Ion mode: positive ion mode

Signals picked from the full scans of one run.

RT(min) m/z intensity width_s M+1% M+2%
17.63 885.535 2.4e1 8 - -
17.64 335.253 4.2e1 3 - -
17.65 489.344 3.0e1 5 - -
17.65 764.542 2.3e1 5 - -
17.66 529.392 3.1e1 7 - -
17.66 102.089 8.1e1 8 - -
17.66 607.290 6.3e1 10 - -
17.66 885.554 2.6e1 3 - -
17.67 888.534 4.1e1 7 - -
17.69 606.284 4.3e1 10 - -
17.70 124.086 2.5e1 23 - -
17.71 440.345 2.5e1 6 - -
17.72 124.088 2.6e1 6 - -
17.73 102.074 4.4e1 6 - -
17.75 606.272 3.0e1 5 - -
17.75 236.964 2.6e1 6 - -
17.79 684.198 5.7e1 3 - -
17.79 229.135 4.5e1 2 - -
17.81 161.972 1.0e2 3 - -
17.81 1044.471 7.0e1 3 - -
17.82 526.704 9.6e1 2 93 -
17.82 102.508 9.5e1 4 - -
17.82 525.708 9.2e1 3 - -
17.82 475.731 9.0e1 3 - -
17.82 544.698 7.8e1 2 - -
17.82 337.146 7.3e1 3 - -
17.82 261.871 7.1e1 3 - -
17.83 275.893 1.0e2 3 - -
17.83 283.853 9.2e1 2 - -
17.83 266.887 5.7e1 4 - -
17.83 119.960 1.0e2 3 - -
17.83 105.959 8.3e1 5 - -
17.83 121.960 5.7e1 3 - -
17.83 238.896 5.4e1 3 - -
17.84 108.516 3.4e1 5 - -
17.85 496.242 1.0e2 3 - -
17.85 110.977 8.3e1 8 - -
17.85 152.972 3.6e1 3 - -
17.86 109.969 9.0e1 7 - -
17.86 158.003 6.3e1 9 - -
17.86 341.893 5.8e1 4 - -
17.87 149.989 8.8e1 8 - -
17.87 110.956 7.0e1 3 - -
17.88 166.952 2.3e1 3 - -
17.88 312.850 4.3e1 5 - -
17.88 177.053 3.5e1 13 - -
17.88 149.025 3.2e1 5 - -
17.89 201.976 7.2e1 3 - -
17.90 421.785 2.7e1 5 - -
17.91 277.856 7.8e1 16 - -
17.92 241.884 7.3e1 9 - -
17.92 116.972 2.9e1 3 - -
17.93 225.886 4.4e1 6 - -
17.93 360.770 2.7e1 4 - -
17.93 242.886 2.7e1 3 - -
17.93 165.980 2.5e1 4 - -
17.94 241.879 6.0e1 4 - -
17.95 156.974 9.0e1 12 - -
17.95 250.856 5.1e1 11 - -
17.95 122.966 4.7e1 13 - -
17.95 213.886 3.1e1 4 - -
17.96 149.935 9.8e1 12 - -
17.96 289.886 8.2e1 13 - -
17.96 306.878 5.4e1 4 - -
17.96 288.884 4.9e1 5 - -
17.96 114.277 4.2e1 9 - -
17.96 149.022 3.1e1 5 - -
17.96 308.880 3.0e1 4 - -
17.97 248.858 9.6e1 15 - -
17.97 330.788 4.9e1 5 - -
17.97 483.705 4.4e1 4 - -
17.97 366.786 3.8e1 7 - -
17.97 217.860 2.7e1 6 - -
17.98 147.937 9.0e1 8 - -
17.98 114.222 6.4e1 11 - -
17.98 318.787 5.7e1 10 - -
17.98 265.871 3.9e1 6 - -
17.98 566.638 2.6e1 6 - -
17.99 482.717 4.4e1 5 - -
17.99 136.460 3.6e1 8 - -
17.99 225.885 3.4e1 4 - -
17.99 185.983 3.3e1 9 - -
17.99 218.866 3.0e1 7 - -
17.99 361.777 4.2e1 9 - -
17.99 279.857 3.5e1 3 - -
17.99 475.695 3.4e1 4 - -
18.00 363.784 9.6e1 11 - -
18.00 303.870 7.0e1 7 - -
18.00 131.974 6.6e1 7 - -
18.00 478.678 5.0e1 4 - -
18.00 599.622 3.0e1 4 - -
18.00 313.899 2.8e1 3 - -
18.00 492.707 2.3e1 6 - -
18.01 255.852 7.9e1 6 - -
18.01 406.766 5.1e1 9 - -
18.01 651.587 2.3e1 4 - -
18.02 408.780 7.5e1 9 - -
18.02 294.869 5.7e1 6 - -
18.02 509.677 3.2e1 7 - -
18.02 711.517 3.1e1 3 - -
